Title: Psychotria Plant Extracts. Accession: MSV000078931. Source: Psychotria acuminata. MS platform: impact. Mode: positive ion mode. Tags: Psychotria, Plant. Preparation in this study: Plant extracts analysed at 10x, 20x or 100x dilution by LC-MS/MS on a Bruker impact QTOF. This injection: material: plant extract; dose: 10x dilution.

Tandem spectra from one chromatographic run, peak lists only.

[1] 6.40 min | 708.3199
152.0714: 609
164.0705: 596
178.0866: 3987
182.0821: 771
196.0966: 624
221.1288: 593
223.1435: 869
280.0817: 731
280.1177: 1216
282.1320: 1027
293.1142: 580
294.0977: 2827
296.1112: 641
307.1658: 931
308.1135: 10000
309.1168: 1466
312.1078: 1777
326.1232: 1466
336.1556: 455
337.1408: 671
351.1553: 5259
352.1568: 991

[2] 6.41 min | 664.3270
164.0691: 792
204.0658: 504
208.0975: 844
222.0763: 2568
222.1106: 520
236.0918: 10000
237.0946: 975
238.1045: 721
240.1214: 559
250.1061: 2335
251.1109: 579
252.0872: 594
264.1244: 509
266.1031: 4895
267.1041: 530
268.1170: 2117
269.1249: 548
272.1499: 506
280.1185: 794
293.1488: 1097
309.1436: 762
323.1614: 944

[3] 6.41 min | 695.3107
164.0710: 416
178.0863: 1129
222.0764: 438
236.0928: 432
238.1070: 769
249.1217: 514
249.1596: 1111
266.1023: 1157
268.1182: 10000
269.1213: 1292
280.1166: 398
292.1661: 553
293.1127: 1002
293.1513: 757
294.0981: 6758
295.1009: 1164
298.0923: 1237
312.1068: 703
336.1537: 634
337.1404: 3301
338.1407: 618
352.1568: 356

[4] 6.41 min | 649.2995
164.0704: 735
166.0869: 398
178.0847: 434
190.0864: 1047
204.1005: 510
208.0975: 1097
210.1124: 458
211.0953: 610
222.0766: 1329
236.0934: 475
240.1219: 501
244.1271: 623
247.1425: 786
250.1075: 1627
252.0876: 10000
253.0912: 872
254.1016: 1598
266.1024: 2322
267.1073: 706
293.1479: 959
309.1427: 1059
351.1682: 544

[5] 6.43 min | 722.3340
152.0709: 519
164.0714: 911
166.0878: 458
178.0865: 2554
180.1023: 527
208.0976: 481
221.1298: 418
223.1437: 927
240.1232: 757
275.1392: 692
293.1129: 387
294.0978: 1677
296.1139: 971
307.1651: 967
308.1136: 10000
309.1162: 1589
310.1221: 359
326.1251: 845
336.1539: 424
340.1394: 602
351.1561: 7251
352.1569: 1696

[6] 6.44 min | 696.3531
164.0693: 636
178.0858: 1108
205.1007: 626
222.0762: 2056
249.1251: 683
266.1028: 5635
267.1051: 975
268.1181: 10000
269.1217: 1857
280.0807: 642
280.1177: 1073
282.0999: 660
292.1623: 890
293.1130: 1378
294.0980: 5610
295.1018: 819
298.0932: 1115
312.1074: 809
323.1600: 878
336.1568: 815
337.1395: 2839
347.1384: 1018

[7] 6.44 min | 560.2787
139.0417: 527
144.0822: 1163
146.0620: 784
164.0707: 3708
165.0751: 495
166.0867: 1157
170.0958: 842
171.0947: 572
178.0866: 10000
179.0903: 2563
206.1037: 720
221.1279: 5547
222.1280: 1131
248.1002: 527
263.0724: 559
307.1504: 720
352.1476: 1003
353.1863: 527
367.1704: 803
369.1663: 623
381.1776: 675
514.2262: 732

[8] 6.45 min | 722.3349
152.0708: 269
164.0704: 408
166.0864: 503
178.0867: 2705
179.0894: 265
196.0964: 664
221.1287: 290
223.1444: 699
293.1137: 387
294.0969: 447
296.1108: 589
307.1646: 861
308.1139: 10000
309.1167: 1501
310.1213: 294
326.1234: 2262
327.1272: 397
336.1547: 404
340.1392: 775
351.1561: 8521
352.1570: 1812
353.1589: 257

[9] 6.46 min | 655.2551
165.0545: 3999
170.0962: 1577
197.0820: 1056
209.0699: 1228
227.0813: 1036
254.1394: 1333
261.0567: 1274
289.0672: 1796
289.0911: 1182
321.0870: 1577
352.1495: 1643
359.1002: 2727
360.1084: 1254
363.1418: 1327
366.1700: 2238
377.1120: 4587
391.1284: 10000
392.1313: 2356
398.1893: 1300
409.1391: 6470
410.1402: 2119
655.2482: 1182

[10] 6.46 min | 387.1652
118.0654: 6328
130.0660: 3782
143.0740: 4009
144.0819: 8369
146.0606: 10000
154.0643: 1957
170.0593: 2017
171.0914: 3110
182.0840: 6338
188.0700: 3469
232.0977: 2617
257.1080: 3530
259.1234: 2173
263.0775: 1981
269.1044: 1885
271.1193: 1957
283.1252: 2377
297.1379: 4070
299.1519: 3313
300.1549: 2053
311.1555: 2245
312.1544: 1945

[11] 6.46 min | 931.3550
110.0983: 559
138.0548: 836
170.0978: 725
179.0701: 1997
180.1006: 688
181.0861: 953
208.0976: 7764
209.0984: 1229
210.1109: 559
211.0991: 2515
212.0981: 572
222.1127: 2520
240.1230: 10000
241.1284: 1899
368.1187: 572
382.1283: 725
400.1290: 572
574.1739: 1328
574.2039: 1008
592.1990: 977
692.2283: 1008
931.3596: 731

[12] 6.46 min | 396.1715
144.0815: 10000
155.0734: 1450
156.0782: 2124
170.0602: 1348
171.0952: 1399
179.0763: 1814
180.0654: 1469
181.0739: 1606
182.0872: 2003
183.0977: 1589
192.0838: 1469
235.0933: 1917
248.1332: 1744
249.1319: 1554
269.1043: 1935
289.0650: 2883
311.1032: 1710
315.1294: 1261
321.0858: 2297
322.0915: 1624
335.1460: 1278
372.1456: 1589

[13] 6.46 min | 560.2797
144.0808: 2783
146.0586: 1515
152.0718: 784
164.0707: 7202
165.0762: 1776
166.0881: 1589
170.0950: 612
171.0999: 612
178.0866: 10000
179.0873: 1567
180.0993: 701
189.0986: 2179
190.0842: 634
193.0832: 1089
211.1013: 649
221.1298: 6558
222.1299: 1462
240.1266: 1179
277.0950: 687
280.0830: 709
352.1563: 1231
560.2789: 664

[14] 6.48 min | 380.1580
117.0702: 1617
143.0741: 1708
144.0811: 10000
145.0845: 1617
153.0545: 1112
155.0706: 1247
158.0965: 1259
168.0773: 1517
170.0998: 1809
180.0683: 1652
182.0813: 2079
194.0935: 1213
199.0878: 1787
232.1049: 1135
233.0652: 1427
233.1075: 1416
251.0762: 1573
259.0947: 1135
263.0853: 1112
289.0615: 2023
303.1144: 1191
372.1451: 1180

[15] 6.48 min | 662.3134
164.0708: 1086
170.0950: 812
180.1020: 751
208.0950: 1494
222.0761: 6982
223.0815: 1169
224.0945: 1057
224.1274: 714
236.0920: 10000
237.0941: 1381
238.1079: 885
250.1091: 2375
251.1127: 721
261.1585: 645
266.1014: 8560
267.1027: 1957
268.1191: 5332
269.1215: 994
272.1467: 1024
280.1163: 1570
291.1337: 980
293.1499: 1799

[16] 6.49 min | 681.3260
164.0692: 1737
178.0860: 1539
192.0990: 1044
204.1003: 1076
222.0756: 1068
236.0913: 1041
247.1441: 2979
250.1064: 1372
252.0873: 2808
254.1010: 1633
264.1227: 1257
265.1531: 1792
266.1023: 10000
267.1053: 1444
280.0783: 1582
280.1147: 3047
281.0824: 1721
282.0888: 1191
282.1296: 1147
284.1118: 1923
309.1449: 4260
310.1460: 1013

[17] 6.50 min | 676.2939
164.0711: 1912
178.0862: 2333
211.0961: 682
236.0918: 831
240.1208: 612
248.0928: 1004
249.1595: 752
250.1070: 1119
264.1228: 1150
266.1005: 1010
272.1500: 1614
280.0813: 10000
281.0854: 1384
282.0965: 1276
292.1655: 688
293.1143: 1017
294.0979: 4324
295.1015: 901
304.1297: 920
307.1447: 1028
336.1531: 755
337.1413: 1646

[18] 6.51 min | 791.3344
144.0816: 3860
165.0759: 2476
196.1015: 2925
217.0845: 2651
227.0853: 2319
263.0780: 3645
264.1217: 10000
265.1252: 4619
277.0994: 2651
278.1355: 4854
307.1445: 2358
351.1656: 3313
352.1745: 2417
360.1432: 3101
529.2478: 2339
697.2925: 4016
729.3231: 3625
730.3370: 2515
741.2809: 2515
742.2733: 2671
773.3212: 6084
774.3268: 2593

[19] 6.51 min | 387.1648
117.0585: 3608
118.0643: 3652
130.0662: 3589
132.0834: 2080
139.0391: 2676
142.0670: 2123
143.0740: 4968
144.0807: 10000
145.0813: 2251
146.0586: 5073
147.0610: 2102
154.0640: 2568
170.0641: 2039
171.0899: 4714
182.0824: 4905
188.0690: 6011
194.0801: 2186
207.0974: 2378
219.0912: 2676
232.0940: 4417
235.0889: 3269
263.0780: 2335

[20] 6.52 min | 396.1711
115.0546: 691
117.0713: 1035
139.0368: 469
143.0739: 1292
144.0808: 10000
145.0848: 990
153.0557: 708
164.0693: 481
168.0736: 455
180.0666: 1041
181.0736: 862
182.0846: 518
183.0936: 478
205.0762: 663
207.0904: 486
217.0840: 688
235.0842: 529
261.0653: 737
263.0812: 660
289.0591: 1405
307.0746: 489
321.0899: 1135

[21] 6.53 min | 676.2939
164.0699: 2069
178.0861: 3733
179.0882: 737
211.0954: 618
234.0755: 656
236.0925: 809
248.0921: 1387
249.1586: 1163
250.1069: 1265
254.1371: 649
264.1222: 4124
272.1491: 1170
280.0813: 10000
281.0836: 1201
282.0975: 1041
293.1135: 766
293.1486: 1930
294.0967: 9526
295.1000: 1479
304.1253: 595
307.1445: 864
337.1386: 2883

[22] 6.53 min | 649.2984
139.0388: 718
178.0862: 1299
196.0946: 688
204.1019: 937
222.0766: 1073
236.0905: 1588
238.1042: 824
247.1446: 3562
250.1061: 4441
251.1111: 1053
252.0866: 2939
254.1007: 1801
265.1537: 1588
266.1032: 10000
267.1055: 1403
268.1145: 1033
277.1168: 1053
293.1499: 2003
294.1525: 811
309.1435: 2432
310.1497: 1030
352.1499: 665

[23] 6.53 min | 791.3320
144.0801: 6040
164.0718: 10000
208.0868: 3274
222.0937: 5181
263.0807: 9556
264.1209: 5444
265.0924: 3184
278.1379: 6846
279.0884: 4792
321.1308: 3215
347.1382: 3364
351.1708: 9644
360.1444: 5117
421.2040: 3423
495.1618: 3303
727.2675: 3364
729.3225: 4495
730.3307: 4910
741.2798: 3333
742.2953: 3303
773.3129: 9316
774.3184: 4465

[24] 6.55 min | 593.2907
138.0559: 1458
139.0398: 501
164.0708: 574
165.0552: 418
170.0973: 648
178.0869: 553
179.0706: 1538
180.1025: 722
181.0859: 466
208.0974: 10000
209.1003: 638
210.1108: 383
211.0969: 3562
221.1280: 436
222.1134: 1111
226.1076: 2766
229.1063: 602
240.1228: 6890
241.1265: 594
258.1337: 1962
304.1330: 542
322.1422: 1412

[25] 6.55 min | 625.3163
139.0396: 6611
144.0810: 1732
165.0540: 2107
170.0958: 3669
179.0703: 5835
190.0868: 1654
194.1175: 1604
208.0968: 2435
211.0961: 1576
222.1122: 4912
229.1073: 1558
240.1240: 3679
254.1381: 10000
320.1273: 2085
340.1524: 2317
352.1533: 5474
353.1574: 1394
366.1718: 1409
370.1630: 1348
384.1798: 4229
565.2879: 1622
625.3098: 2321

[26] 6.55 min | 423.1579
165.0561: 5498
180.0677: 3164
232.1025: 2413
233.1098: 2180
243.0904: 2069
245.1057: 2576
258.1125: 2292
261.0641: 2140
279.1095: 2039
285.1031: 4270
286.1096: 2251
287.0832: 2546
289.0974: 8428
313.0972: 3772
314.1038: 2150
317.1297: 2932
345.1190: 2981
347.1364: 3003
373.1172: 3347
395.1592: 3286
405.1420: 10000
406.1479: 4453

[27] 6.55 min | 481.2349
139.0382: 2421
144.0820: 10000
145.0829: 3003
154.0890: 2401
156.0796: 1576
165.0567: 1708
168.0846: 2607
208.0948: 2720
209.0875: 1594
210.0990: 1708
217.0896: 2871
219.1013: 1688
221.1074: 3228
222.1231: 2045
235.0856: 1688
238.0891: 2289
240.1199: 2251
259.1342: 2008
308.1323: 2008
331.1480: 1576
340.1604: 1895
351.1730: 1782

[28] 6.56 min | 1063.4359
140.0767: 738
144.0826: 1005
154.0874: 997
179.0715: 3333
180.1026: 867
190.0887: 1560
208.0973: 5396
209.1027: 997
211.0947: 2078
222.1101: 2534
240.1222: 10000
241.1219: 2854
254.1385: 5942
255.1406: 753
272.1484: 906
562.1754: 860
692.2588: 776
706.2676: 1005
792.2863: 845
1045.4296: 822
1046.3987: 853
1063.4277: 2405

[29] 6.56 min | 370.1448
117.0586: 1890
118.0651: 4534
143.0735: 1708
144.0819: 10000
145.0827: 4836
146.0585: 1727
154.0611: 1951
165.0697: 1626
167.0724: 1647
170.0865: 1849
174.0883: 1748
180.0667: 3191
188.0695: 1687
234.0984: 1830
245.1061: 1769
250.0669: 1565
256.1006: 1647
261.0655: 2155
271.1227: 2053
273.1350: 1605
292.0935: 1769
299.1561: 1849

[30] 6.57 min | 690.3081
146.0618: 608
152.0710: 1210
164.0706: 3386
166.0863: 1248
178.0864: 4021
221.1297: 1133
223.1438: 2783
236.0923: 748
250.1067: 508
264.1228: 2666
280.1178: 618
294.0976: 6987
295.1010: 869
296.1113: 1277
307.1647: 2712
308.1133: 10000
309.1162: 1434
323.1599: 756
351.1554: 6094
352.1566: 1344
393.1785: 576
646.3145: 574

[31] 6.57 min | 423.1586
165.0560: 7202
181.0785: 2839
182.0843: 2484
219.0924: 2903
245.1059: 4592
257.1089: 5405
258.1086: 3423
259.0865: 2861
269.1037: 4468
285.1032: 3821
286.1076: 3486
287.0792: 2776
287.1177: 2629
289.0979: 10000
290.0999: 2588
313.0974: 6890
331.1061: 3069
345.1240: 4949
373.1178: 4780
405.1420: 9038
406.1494: 4133
423.1542: 3716

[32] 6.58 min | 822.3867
164.0715: 1818
165.0755: 417
166.0826: 297
182.0835: 254
196.0988: 266
208.1004: 448
211.0978: 312
236.0885: 331
240.1235: 421
254.1371: 260
264.1225: 10000
265.1252: 1970
266.1019: 1181
266.1336: 866
267.1127: 278
267.1359: 263
280.1191: 504
312.1295: 356
321.1832: 266
363.2063: 362
409.1336: 380
488.1843: 263

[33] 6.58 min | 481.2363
109.0328: 1301
138.0517: 1224
139.0399: 2971
140.0698: 1097
143.0738: 1135
144.0807: 10000
156.0788: 1454
158.0970: 1262
168.0790: 1632
169.0778: 1084
177.0533: 1148
206.0832: 1403
208.0932: 1224
211.0945: 1301
221.1105: 1760
222.0929: 1365
263.0785: 1199
275.1371: 1224
280.1253: 1339
349.1532: 1978
351.1650: 1135
459.2520: 1122

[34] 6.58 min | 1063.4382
144.0753: 887
179.0700: 1897
180.1023: 759
181.0887: 1366
194.1178: 812
204.1066: 728
208.0980: 4802
209.0983: 1009
211.0943: 1958
222.1133: 3308
224.1316: 948
240.1234: 10000
241.1282: 1654
254.1384: 5630
255.1453: 781
272.1487: 827
422.1337: 1108
514.1782: 781
662.2518: 812
792.2962: 781
1045.4438: 781
1063.4270: 1775

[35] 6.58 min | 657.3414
137.0576: 1749
165.0561: 10000
167.0705: 1935
170.0960: 2086
197.0807: 4558
211.0973: 1648
222.1145: 2220
254.1390: 4155
264.1227: 1783
266.1007: 2363
293.1147: 2910
307.1412: 1581
334.1436: 1565
352.1519: 2448
366.1696: 3508
367.1726: 2489
384.1823: 1909
398.1969: 5986
399.1986: 1833
416.2037: 2203
625.3057: 1926
657.3361: 3977

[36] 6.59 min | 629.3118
138.0551: 1249
139.0390: 1074
144.0818: 1234
165.0541: 984
170.0963: 905
179.0705: 5908
180.1017: 1384
190.0877: 1140
194.1175: 969
208.0970: 2438
211.0967: 1746
222.1126: 4797
226.1085: 862
229.1075: 1024
236.0918: 1586
240.1235: 3281
250.1077: 1299
254.1389: 10000
255.1412: 1422
340.1541: 1453
352.1552: 941
370.1644: 998

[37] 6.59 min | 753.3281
164.0696: 517
165.0551: 1144
209.0698: 680
289.0601: 1121
289.0974: 599
290.0665: 533
307.0701: 999
321.0866: 588
328.1154: 1254
331.1072: 492
339.1007: 543
359.1028: 3186
363.1351: 1270
364.1349: 470
373.1172: 677
377.1123: 4429
378.1150: 1124
391.1291: 9312
392.1331: 2303
409.1396: 10000
410.1446: 2394
753.3251: 1415

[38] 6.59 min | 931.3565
138.0573: 690
139.0397: 344
140.0719: 271
144.0792: 434
179.0705: 695
180.0991: 725
181.0921: 337
208.0972: 9380
209.1007: 1071
211.0961: 2166
222.1128: 1320
240.1232: 10000
241.1260: 1422
264.1056: 273
340.1554: 367
468.1543: 268
500.1670: 505
692.2322: 1281
693.2250: 463
882.3062: 266
913.3423: 278
931.3499: 840

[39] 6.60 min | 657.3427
139.0397: 3638
165.0551: 9756
166.0884: 3018
170.0962: 3008
197.0806: 6392
222.0760: 2966
222.1139: 4133
236.0934: 2261
254.1393: 4543
264.1280: 2439
266.1053: 3269
266.1469: 2072
323.1543: 2250
335.1445: 2966
352.1520: 3250
366.1689: 5762
367.1686: 2439
384.1759: 2072
398.1954: 10000
399.1958: 4060
416.2058: 2418
625.3107: 3240

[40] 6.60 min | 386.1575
117.0696: 1029
139.0392: 1172
143.0744: 2500
144.0814: 10000
145.0852: 2666
154.0638: 1604
165.0542: 1493
171.0926: 3340
172.0944: 1250
179.0587: 1040
180.0694: 2588
181.0724: 2124
188.0722: 1659
205.0768: 1294
206.0842: 952
226.0757: 1029
234.0771: 1327
261.0621: 2035
262.0742: 1106
289.0593: 1261
315.1130: 1017
321.0862: 1670

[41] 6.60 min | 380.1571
108.0837: 1050
115.0563: 872
117.0693: 862
130.0633: 938
144.0810: 10000
145.0836: 1294
146.0613: 994
154.0685: 825
168.0795: 1040
170.0966: 1209
180.0703: 834
182.0804: 825
210.0773: 787
226.0739: 853
235.0898: 844
273.1008: 1256
277.0965: 1134
289.0599: 1246
289.0969: 1537
291.0757: 928
301.0991: 778
363.1357: 825

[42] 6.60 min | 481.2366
120.0799: 1094
136.0754: 1082
139.0390: 3257
144.0803: 10000
145.0848: 2140
163.0752: 1202
165.0554: 1538
168.0794: 1454
179.0677: 1538
195.1003: 1130
208.1008: 2031
210.0961: 1370
218.1135: 1082
222.0898: 2212
254.1258: 1406
264.1047: 1262
264.1251: 1202
290.1121: 1766
328.1569: 1070
334.1407: 1454
347.1408: 1671
349.1519: 1995

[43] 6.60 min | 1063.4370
179.0705: 3308
180.0757: 1273
180.1022: 1087
208.0985: 4355
209.0962: 1006
211.0938: 1923
222.1121: 3042
223.1115: 665
240.1218: 10000
241.1270: 1144
254.1369: 5200
272.1496: 1841
354.1576: 738
382.1348: 657
501.1485: 689
663.2485: 811
676.2394: 714
706.2627: 981
792.2843: 1063
793.2820: 827
1013.3873: 706
1063.4229: 1525

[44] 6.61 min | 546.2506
139.0387: 3030
144.0818: 10000
162.0931: 2448
165.0526: 2238
176.0678: 1935
180.0817: 1818
180.1004: 4336
190.0871: 2891
208.0979: 5220
223.1229: 2773
224.1321: 2307
240.1176: 1818
264.1198: 2844
280.0765: 1818
282.1105: 1771
295.1116: 2098
319.1461: 2448
341.1550: 1888
349.1573: 2588
351.1696: 7764
352.1697: 2471
396.1743: 2051

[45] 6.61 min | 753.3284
164.0697: 818
165.0547: 1685
209.0707: 626
289.0594: 1219
289.0982: 764
290.0638: 652
307.0707: 704
321.0821: 965
328.1165: 1348
331.1067: 906
339.0976: 844
359.1017: 2612
360.1064: 883
363.1327: 1511
373.1164: 600
377.1132: 5874
378.1172: 1465
391.1283: 7593
392.1311: 2225
409.1390: 10000
410.1412: 2754
753.3202: 2135

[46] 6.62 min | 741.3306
165.0551: 1556
166.0871: 1350
178.0844: 2472
289.0623: 1344
290.0621: 1578
296.1127: 2917
307.1662: 1448
308.1135: 9805
309.1182: 1862
321.0851: 1415
326.1203: 2074
331.1097: 1405
339.0991: 1274
351.1554: 6577
352.1525: 2281
359.1012: 3359
363.1313: 1437
377.1115: 5156
391.1273: 7095
392.1325: 2499
409.1379: 10000
410.1436: 3311

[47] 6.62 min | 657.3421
139.0409: 2141
164.0722: 2168
165.0543: 10000
170.0959: 2383
197.0806: 4224
198.0847: 1312
208.0953: 1304
222.1095: 2720
254.1371: 6562
255.1395: 1321
264.1227: 8081
265.1550: 2280
266.1034: 1649
266.1342: 1312
334.1442: 2090
352.1536: 2720
366.1665: 3220
384.1805: 2383
398.1957: 7920
399.1920: 2720
416.2029: 2236
657.3330: 2064

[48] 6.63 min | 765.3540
118.0664: 435
130.0618: 361
144.0800: 1903
145.0828: 632
146.0610: 2844
164.0712: 1714
170.0985: 361
183.0639: 400
188.0708: 10000
189.0730: 1801
190.0816: 353
208.0964: 361
222.0806: 518
226.1049: 663
240.1248: 584
252.1009: 349
264.1216: 400
307.1425: 789
340.1371: 502
351.1332: 2915
352.1380: 1329
577.7251: 408

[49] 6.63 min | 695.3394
164.0688: 3291
166.0853: 1816
178.0870: 3354
235.1443: 2312
236.0909: 4998
254.1014: 2070
261.1591: 2275
264.1223: 2859
266.1024: 10000
268.1178: 3774
278.1383: 3318
280.1169: 9453
281.1216: 2399
293.1158: 1792
293.1526: 1686
294.0969: 9893
295.0975: 2871
298.1289: 3640
323.1608: 7295
337.1373: 2034
347.1371: 2859
353.1605: 1885

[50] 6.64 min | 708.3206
164.0704: 1088
178.0880: 3088
182.0845: 1498
223.1444: 2927
238.1104: 1050
249.1629: 1069
264.1226: 1156
280.0832: 1486
280.1168: 3003
282.1012: 1044
282.1325: 3374
294.0961: 5923
296.1125: 2678
296.1510: 1175
307.1648: 1896
308.1126: 10000
309.1145: 2399
310.1242: 1287
312.1060: 1653
337.1381: 2610
351.1555: 3325
352.1615: 1417

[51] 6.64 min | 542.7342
134.0608: 2998
138.0537: 2830
139.0389: 6582
144.0799: 10000
156.0769: 2493
168.0824: 6162
170.0973: 2632
178.0839: 5688
183.0631: 2717
208.0966: 2578
224.1373: 3081
252.1277: 6694
263.0824: 6274
264.0949: 3362
264.1248: 5405
265.0983: 3669
289.1387: 2661
308.1311: 3752
340.1525: 2942
357.1426: 5156
512.2108: 5488
513.2486: 3110

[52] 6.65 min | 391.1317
143.0750: 2455
144.0805: 8242
165.0549: 3267
179.0737: 2028
188.0719: 2162
242.0820: 2612
245.1100: 2568
246.1026: 2185
255.0869: 2388
256.0992: 6870
257.1099: 10000
258.0998: 2793
259.0979: 2747
268.0954: 2050
284.0986: 2747
285.1020: 3853
286.1035: 2004
313.0961: 6396
317.1263: 2252
318.1122: 4932
345.1238: 8018
363.1313: 5562

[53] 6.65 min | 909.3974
144.0809: 10000
145.0837: 1798
146.0598: 1011
166.0871: 1814
185.1030: 1143
188.0710: 2991
208.0999: 1027
211.0947: 3115
222.1109: 1343
240.1210: 1044
254.1366: 1077
307.1440: 9087
308.1474: 2817
309.1606: 2063
416.1901: 1102
490.2297: 1085
633.3136: 1044
722.3241: 2998
723.3313: 1309
865.3982: 8359
866.4024: 4399
867.4092: 1914

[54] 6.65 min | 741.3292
178.0845: 2460
208.0979: 1960
240.1227: 2947
245.1060: 2085
275.1442: 2734
294.0978: 1835
296.1147: 1624
297.1165: 1624
307.1637: 1624
308.1139: 10000
309.1179: 2347
310.1301: 2135
331.1432: 2671
337.1434: 1548
347.1380: 2123
349.1542: 1985
351.1562: 7490
352.1592: 3359
377.1119: 2059
391.1304: 2922
409.1372: 2147
595.2695: 2434

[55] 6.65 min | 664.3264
178.0850: 1514
179.0736: 1644
211.0973: 1460
218.0814: 1769
222.0750: 1591
235.1452: 1653
236.0902: 6826
238.1089: 1714
240.1268: 1776
250.1069: 10000
251.1093: 1946
254.1385: 1644
261.1598: 2549
264.1206: 2108
266.1026: 7778
268.1164: 2756
280.1160: 6470
282.1328: 1421
293.1501: 6191
323.1603: 2502
352.1605: 1683
421.2121: 1398

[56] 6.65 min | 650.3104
164.0708: 1111
210.1122: 950
236.0922: 10000
237.0944: 2161
240.1190: 927
247.1414: 1226
249.1585: 1901
250.1089: 5508
251.1128: 1096
252.0873: 2476
254.1010: 3064
265.1542: 1548
266.1017: 3923
267.1058: 942
268.1188: 1747
277.1188: 2275
279.1338: 1448
293.1486: 5601
294.1535: 1471
309.1430: 1234
352.1575: 1111
381.1726: 1763

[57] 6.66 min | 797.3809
118.0641: 329
144.0809: 933
146.0599: 2898
147.0634: 594
170.0612: 390
182.0818: 3015
183.0851: 305
188.0711: 10000
189.0738: 1197
190.0775: 218
240.0884: 312
369.1453: 4734
370.1479: 1305
371.1476: 359

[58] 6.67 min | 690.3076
152.0716: 1096
164.0713: 3784
166.0868: 956
170.0958: 555
178.0865: 1609
223.1427: 953
252.1218: 519
264.1232: 10000
265.1248: 1449
266.1031: 1147
266.1355: 670
278.1385: 2659
282.1000: 575
292.1549: 634
294.0956: 1381
296.1169: 1152
307.1639: 1058
308.1134: 4558
309.1146: 974
351.1560: 2052
352.1545: 770
381.1791: 683

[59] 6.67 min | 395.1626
115.0537: 712
139.0391: 726
143.0729: 1532
144.0822: 10000
145.0854: 1256
146.0583: 828
156.0809: 944
180.0675: 792
188.0728: 661
208.0996: 668
219.0945: 682
221.1048: 719
234.0804: 654
235.0786: 1060
251.0888: 980
266.1073: 661
275.1121: 654
277.0945: 922
288.1133: 682
289.0608: 1104
321.0831: 814
355.1343: 755

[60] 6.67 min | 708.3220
166.0868: 2222
178.0872: 4290
179.0888: 1816
223.1422: 2041
264.1196: 2383
275.1386: 2788
280.1176: 4048
282.1313: 5737
283.1385: 1781
292.1618: 2294
293.1113: 3723
294.0951: 6152
296.1127: 3535
296.1485: 4658
307.1677: 4900
308.1132: 10000
312.1057: 2500
322.1288: 2104
336.1526: 1771
337.1405: 2544
351.1540: 7417
352.1581: 3301

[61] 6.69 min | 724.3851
144.0809: 508
164.0710: 1232
166.0865: 864
178.0856: 1103
182.0802: 500
196.0971: 1526
221.1300: 377
266.1345: 382
293.1128: 414
294.0963: 1035
296.1482: 10000
297.1513: 1591
307.1664: 618
308.1121: 2698
309.1182: 470
326.1223: 628
328.1149: 910
337.1404: 718
342.1271: 394
351.1531: 2346
352.1553: 643
385.1760: 399

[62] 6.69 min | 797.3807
118.0666: 347
144.0799: 954
145.0873: 326
146.0603: 1816
147.0637: 506
160.0756: 368
170.0587: 414
182.0809: 2292
183.0883: 970
188.0702: 10000
189.0746: 1343
196.0953: 665
222.1167: 494
278.0926: 331
349.1538: 335
353.1367: 339
367.1968: 473
369.1439: 4670
370.1448: 820
371.1474: 498
381.1777: 339
383.1570: 389

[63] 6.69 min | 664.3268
178.0870: 1160
192.1032: 658
208.0952: 652
218.0800: 828
224.0905: 851
235.1443: 1542
236.0908: 10000
237.0957: 1116
238.1056: 1663
250.1066: 6104
251.1087: 558
261.1577: 1687
266.1025: 2817
268.1159: 873
279.1349: 831
279.1684: 549
280.1180: 5732
281.1192: 1272
293.1503: 3921
294.1512: 901
309.1419: 795
323.1569: 2502
